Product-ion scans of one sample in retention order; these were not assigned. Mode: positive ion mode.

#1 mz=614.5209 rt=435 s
m/e: 55.055 100.112 266.987 281.005 281.023 309.040 579.378 597.386 614.522
INTENSITY: 1 41 3 4 3 3 12 2 100

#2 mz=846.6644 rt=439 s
m/e: 184.073 788.614 846.653
INTENSITY: 12 100 35

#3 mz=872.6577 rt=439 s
m/e: 184.073 219.173 785.656 788.627 789.622 814.629 872.652
INTENSITY: 15 2 2 1 8 57 100

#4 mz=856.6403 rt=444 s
m/e: 184.073 761.510 796.507 796.635 797.521 797.627 798.634 856.640
INTENSITY: 11 1 1 2 1 1 24 100

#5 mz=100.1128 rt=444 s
m/e: 53.043 55.058 83.088 100.114
INTENSITY: 4 100 73 62

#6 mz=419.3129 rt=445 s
m/e: 57.081 69.074 71.089 85.098 149.021 162.946 184.078 222.018 250.255 275.162 307.205 345.208 374.375 404.313 410.296 410.305 410.317 419.310
INTENSITY: 2 1 1 1 13 10 2 3 10 5 5 2 2 4 2 5 3 100

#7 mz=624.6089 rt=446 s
m/e: 59.063 100.117 327.252 353.267 435.341 463.376 507.520 525.531 525.562 548.532 589.506 624.601
INTENSITY: 25 11 23 28 15 16 4 38 4 13 18 100

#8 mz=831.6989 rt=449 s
m/e: 184.073 185.076 773.651 813.681 831.689
INTENSITY: 23 1 34 1 100

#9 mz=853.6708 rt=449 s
m/e: 184.073 363.293 392.296 613.553 628.594 670.613 736.572 750.493 754.575 766.553 766.593 790.657 793.489 793.531 794.501 794.529 794.571 794.603 795.617 796.637 808.667 853.664
INTENSITY: 4 2 1 2 1 7 2 1 10 1 2 2 1 6 2 1 2 8 12 1 1 100

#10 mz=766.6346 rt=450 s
m/e: 100.113 184.074 203.179 269.225 303.310 308.334 321.314 361.274 406.308 484.287 581.541 625.552 707.465 748.557
INTENSITY: 7 18 4 4 3 4 7 100 66 6 10 38 3 7

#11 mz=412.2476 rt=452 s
m/e: 55.059 83.086 88.113 100.112 412.249
INTENSITY: 2 8 2 81 100

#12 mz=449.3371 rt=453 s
m/e: 59.065 162.947 222.015 262.254 350.351 366.256 410.305 419.312 419.818 449.337
INTENSITY: 10 10 3 8 2 3 26 100 6 15

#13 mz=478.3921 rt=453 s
m/e: 88.077 88.113 253.043 371.105 379.198 383.333 419.312 450.197
INTENSITY: 36 100 6 9 7 5 10 7

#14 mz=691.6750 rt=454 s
m/e: 184.071 236.235 250.244 262.252 262.265 293.177 319.196 375.220 439.190 495.269 544.563 551.332 556.546 574.559 576.513 592.559 592.580 607.376 607.395 631.463 631.486 691.683
INTENSITY: 4 5 5 9 4 3 31 22 3 7 5 24 21 100 8 24 20 3 10 32 3 38

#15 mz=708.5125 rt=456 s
m/e: 439.200 495.265 551.325 607.390 663.452 667.231 708.510
INTENSITY: 3 14 19 31 69 2 100

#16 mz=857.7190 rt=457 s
m/e: 184.074 758.576 798.620 799.666
INTENSITY: 15 3 3 100

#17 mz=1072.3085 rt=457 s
m/e: 221.083 223.064 267.000 281.050 297.083 341.017 355.069 371.101 415.031 429.089 445.121 503.106 519.140 577.125 593.159 799.200 815.211 1021.238 1037.268 1072.304
INTENSITY: 1 1 1 3 1 4 15 15 1 11 10 4 2 2 1 1 1 1 11 100

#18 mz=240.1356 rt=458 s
m/e: 85.041 113.077 127.087 139.048 157.975 198.087 198.121 240.134
INTENSITY: 35 4 57 2 1 21 7 100

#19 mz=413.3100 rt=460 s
m/e: 79.059 86.100 100.113 101.115 104.109 136.929 162.947 264.264 264.277 281.188 294.195 374.776 395.299 404.306 413.312
INTENSITY: 1 3 3 2 2 1 14 7 2 1 2 1 1 27 100

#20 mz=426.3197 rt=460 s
m/e: 86.100 93.074 100.112 104.104 118.922 162.946 184.074 222.024 264.270 307.202 374.378 404.318 417.316 426.319
INTENSITY: 1 1 2 1 1 13 3 6 10 2 1 3 11 100

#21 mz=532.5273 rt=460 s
m/e: 89.010 89.062 115.018 133.084 143.015 151.097 329.218 333.287 333.304 403.234 515.372 515.409 515.433 515.510 532.531
INTENSITY: 2 11 4 5 21 52 33 4 8 6 3 58 8 3 100

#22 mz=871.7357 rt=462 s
m/e: 184.074 813.684 871.737
INTENSITY: 16 100 18

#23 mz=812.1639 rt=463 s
m/e: 184.073 185.077 626.581 627.585 628.588 652.601 653.601 750.574 751.578 752.583 776.593 777.595 782.629 787.669 788.671 809.648 810.652 812.159
INTENSITY: 76 4 10 9 8 12 8 19 17 13 21 15 4 73 66 100 92 87

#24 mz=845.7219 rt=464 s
m/e: 184.073 787.592 787.667 845.717
INTENSITY: 17 2 100 21

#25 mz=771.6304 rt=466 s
m/e: 184.073 264.268 390.374 612.606 630.618 710.585 753.627 771.628
INTENSITY: 4 3 1 14 48 2 7 100

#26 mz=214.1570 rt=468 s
m/e: 84.045 84.080 85.041 98.977 101.106 112.966 113.035 127.084 127.093 155.081 172.053 172.106 172.145 172.985 197.127 214.156
INTENSITY: 3 5 41 2 6 12 87 31 11 63 5 2 2 5 84 100

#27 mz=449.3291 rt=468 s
m/e: 59.063 283.118 350.333 366.170 366.223 419.312 428.837
INTENSITY: 100 6 40 6 10 24 7

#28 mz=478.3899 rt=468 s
m/e: 88.077 88.114 355.074 371.110 395.227 409.324 418.317 418.337 418.809 426.311 427.324 461.293 478.384
INTENSITY: 23 100 7 4 5 12 8 39 11 8 5 14 100

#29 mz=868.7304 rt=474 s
m/e: 184.073 727.611 749.629 781.591 792.670 808.688 809.127 810.599 823.667 824.696 835.663 836.675 837.650 837.693 838.635 838.669
INTENSITY: 33 2 4 3 4 10 3 100 4 4 4 6 8 2 4 7

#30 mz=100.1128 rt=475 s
m/e: 53.042 55.058 83.087 100.114
INTENSITY: 4 100 70 56

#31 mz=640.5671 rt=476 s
m/e: 83.087 100.113 236.234 265.259 266.253 339.287 340.295 341.293 342.332 547.570 577.576 603.525 605.540 623.551
INTENSITY: 3 24 4 3 5 39 68 34 3 3 3 3 100 13

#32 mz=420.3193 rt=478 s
m/e: 86.099 118.917 149.018 162.946 166.063 184.070 185.080 222.017 250.250 264.268 268.991 313.007 325.042 337.188 367.336 378.175 385.148 392.313 403.235 403.251 411.314 420.317
INTENSITY: 1 1 3 18 1 2 4 5 2 11 4 3 5 2 2 4 2 2 2 2 25 100

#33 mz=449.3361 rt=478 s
m/e: 59.064 177.918 350.214 350.339 366.211 411.322 419.285 420.309 428.806 449.340
INTENSITY: 50 1 6 11 4 8 2 17 11 100

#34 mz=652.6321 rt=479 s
m/e: 59.064 263.274 337.271 339.289 355.283 355.328 379.283 407.330 435.346 463.369 519.443 547.461 553.583 575.502 576.573 603.534 617.525 617.549 634.603 634.631 635.380 652.636
INTENSITY: 10 3 8 5 33 3 22 4 9 3 9 11 4 19 3 6 4 4 5 5 3 100

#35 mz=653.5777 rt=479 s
m/e: 59.064 236.235 337.272 339.281 355.283 355.302 355.327 356.273 356.291 379.279 380.286 380.307 408.319 435.344 436.353 520.434 548.464 576.503 576.572 618.536 635.624 651.483
INTENSITY: 100 7 6 11 31 20 6 6 45 23 57 6 19 13 34 4 11 70 22 12 19 4

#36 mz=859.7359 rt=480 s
m/e: 184.073 801.682 859.726
INTENSITY: 19 100 27

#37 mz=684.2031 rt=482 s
m/e: 73.048 147.065 207.033 221.084 266.997 281.050 295.102 324.988 341.017 355.070 400.983 415.032 429.089 445.122 684.202
INTENSITY: 1 1 3 5 2 3 1 1 18 11 2 1 28 1 100

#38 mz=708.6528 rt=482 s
m/e: 88.077 88.113 100.113 262.254 263.254 495.271 551.315 551.335 591.585 593.492 593.526 593.565 602.594 603.590 607.394 609.597 621.582 621.606 663.453 667.240 690.526 691.478
INTENSITY: 100 91 9 14 8 9 13 7 8 6 12 5 12 64 16 6 10 14 46 12 6 12

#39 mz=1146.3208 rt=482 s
m/e: 221.083 223.060 266.999 281.051 297.076 297.094 341.017 355.069 371.103 429.086 445.119 503.111 519.140 577.127 823.680 835.665 836.147 1095.250 1095.302 1111.275 1111.338 1146.320
INTENSITY: 2 1 1 3 1 1 4 11 8 10 9 3 3 2 1 1 1 1 1 8 1 100

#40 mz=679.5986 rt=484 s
m/e: 59.064 60.067 262.255 379.286 380.288 381.301 382.305 546.476 579.587 580.594 581.541 602.526 602.588 603.586 620.591 662.548 679.598
INTENSITY: 26 1 1 2 3 2 2 1 2 3 1 2 2 2 1 1 100

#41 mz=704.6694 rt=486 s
m/e: 59.063 100.114 184.074 185.078 262.257 605.618 628.582 628.611 646.608 704.668
INTENSITY: 12 1 5 1 1 1 1 3 1 100

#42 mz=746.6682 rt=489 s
m/e: 100.112 184.073 262.252 263.255 264.266 265.276 282.282 306.274 605.548 611.600 628.586 628.613 629.608 646.597 646.632 647.617 686.508 688.606 746.669
INTENSITY: 15 35 12 4 7 4 8 3 10 5 8 17 100 2 2 26 2 2 83

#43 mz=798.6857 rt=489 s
m/e: 184.072 250.252 264.268 391.286 593.591 600.609 618.615 636.625 657.620 738.598 739.467 739.557 780.668
INTENSITY: 12 7 14 4 3 14 39 4 3 3 3 19 100

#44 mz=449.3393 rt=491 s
m/e: 59.063 84.080 350.346 368.339 407.184 410.337 419.343 419.830 428.326 428.813 449.342
INTENSITY: 71 4 13 5 5 45 64 4 3 19 100

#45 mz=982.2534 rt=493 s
m/e: 267.001 281.052 297.083 299.070 341.019 355.070 371.101 415.032 429.088 445.120 503.106 503.124 519.135 899.675 964.753 979.104 982.252
INTENSITY: 3 4 3 1 4 16 18 1 10 12 1 1 3 1 1 1 100

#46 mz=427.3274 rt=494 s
m/e: 100.111 118.919 136.931 162.946 162.967 184.066 185.114 222.020 264.272 289.934 295.205 308.207 322.205 406.332 409.342 412.324 418.324 427.326
INTENSITY: 1 2 1 13 1 2 1 5 9 1 2 1 1 1 2 2 25 100

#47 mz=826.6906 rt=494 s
m/e: 184.073 654.616 778.608 815.700 816.706
INTENSITY: 31 13 29 100 2

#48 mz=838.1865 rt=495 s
m/e: 654.615 655.618 778.608 779.608 838.182
INTENSITY: 70 16 100 34 29

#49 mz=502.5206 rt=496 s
m/e: 88.120 89.061 100.114 107.072 121.068 207.132 222.160 229.179 289.276 303.288 313.276 359.199 361.280 367.336 472.328 485.370 485.499 502.520
INTENSITY: 1 9 4 32 1 2 7 1 13 17 1 1 2 1 2 3 16 100

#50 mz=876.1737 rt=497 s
m/e: 184.073 529.854 530.352 556.337 654.619 692.597 778.595 778.620 779.624 815.703 816.129 816.603 816.683 817.591 817.710 834.698 837.683 838.691 845.170 845.663 846.166 876.174
INTENSITY: 33 4 4 3 4 8 5 7 8 10 3 30 3 3 21 3 39 25 8 4 33 100

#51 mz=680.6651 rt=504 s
m/e: 59.063 264.271 381.301 383.314 409.336 463.378 491.415 495.268 519.444 547.477 551.337 575.507 581.607 603.533 604.606 607.397 622.609 662.643 663.452 663.562 678.496 680.665
INTENSITY: 15 1 10 3 1 2 2 1 2 1 1 1 3 3 4 2 1 2 7 1 1 100

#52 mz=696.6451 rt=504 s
m/e: 74.098 100.114 264.268 369.355 404.325 409.261 579.527 581.540 604.607 605.603 623.605 632.639 633.625 633.644 661.573 696.649
INTENSITY: 6 6 6 17 3 3 11 100 3 24 8 6 3 2 3 20

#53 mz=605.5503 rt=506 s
m/e: 224.235 225.241 236.237 237.240 250.253 251.257 252.266 253.271 254.246 255.251 264.269 265.272 279.119 282.279 283.284 335.181 575.591 587.594
INTENSITY: 7 4 54 34 10 9 11 8 5 4 100 84 6 16 17 6 11 64

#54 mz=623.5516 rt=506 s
m/e: 236.237 237.242 250.252 264.269 265.272 282.280 283.281 575.595 587.594 604.601 605.606
INTENSITY: 12 9 2 18 16 3 2 3 12 2 100

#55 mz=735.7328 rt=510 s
m/e: 88.114 184.071 262.255 264.268 278.285 280.259 282.276 339.292 600.603 612.606 618.620 630.618 636.626 648.629 718.545 735.733
INTENSITY: 24 1 7 3 3 1 2 1 2 5 16 49 10 20 1 100

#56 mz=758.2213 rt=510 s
m/e: 147.066 184.073 207.032 221.084 267.001 281.051 295.103 326.965 341.018 355.069 415.037 429.088 503.107 563.073 741.181 758.222
INTENSITY: 2 1 2 4 1 17 1 2 8 6 6 11 13 1 1 100

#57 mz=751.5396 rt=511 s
m/e: 88.077 88.114 89.115 100.113 101.116 103.084 103.130 282.278 362.281 370.365 613.623 618.628 630.622 632.623 633.626 634.633 649.632 649.648 651.637 652.647 692.482
INTENSITY: 9 68 8 48 13 7 7 21 10 11 14 9 59 14 28 100 21 14 33 82 14

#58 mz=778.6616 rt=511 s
m/e: 100.113 221.047 237.042 461.270 461.295 473.328 491.347 579.518 611.534 696.624 713.556 725.613 743.619 760.657 761.637 776.168 778.657
INTENSITY: 3 9 3 1 3 14 1 1 1 2 3 4 49 3 5 1 100

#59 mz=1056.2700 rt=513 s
m/e: 147.067 223.068 266.998 281.050 297.083 341.016 355.070 371.102 415.037 429.088 445.119 503.106 519.125 519.145 593.149 1056.274
INTENSITY: 1 1 1 3 1 4 14 16 1 9 12 1 1 2 1 100

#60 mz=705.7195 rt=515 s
m/e: 184.074 185.076 266.283 284.291 340.354 369.353 588.609 606.615 632.624 645.571 670.605 705.715
INTENSITY: 7 2 12 3 5 3 18 100 3 3 3 38

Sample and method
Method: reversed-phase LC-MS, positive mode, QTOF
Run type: pooled QC
Study: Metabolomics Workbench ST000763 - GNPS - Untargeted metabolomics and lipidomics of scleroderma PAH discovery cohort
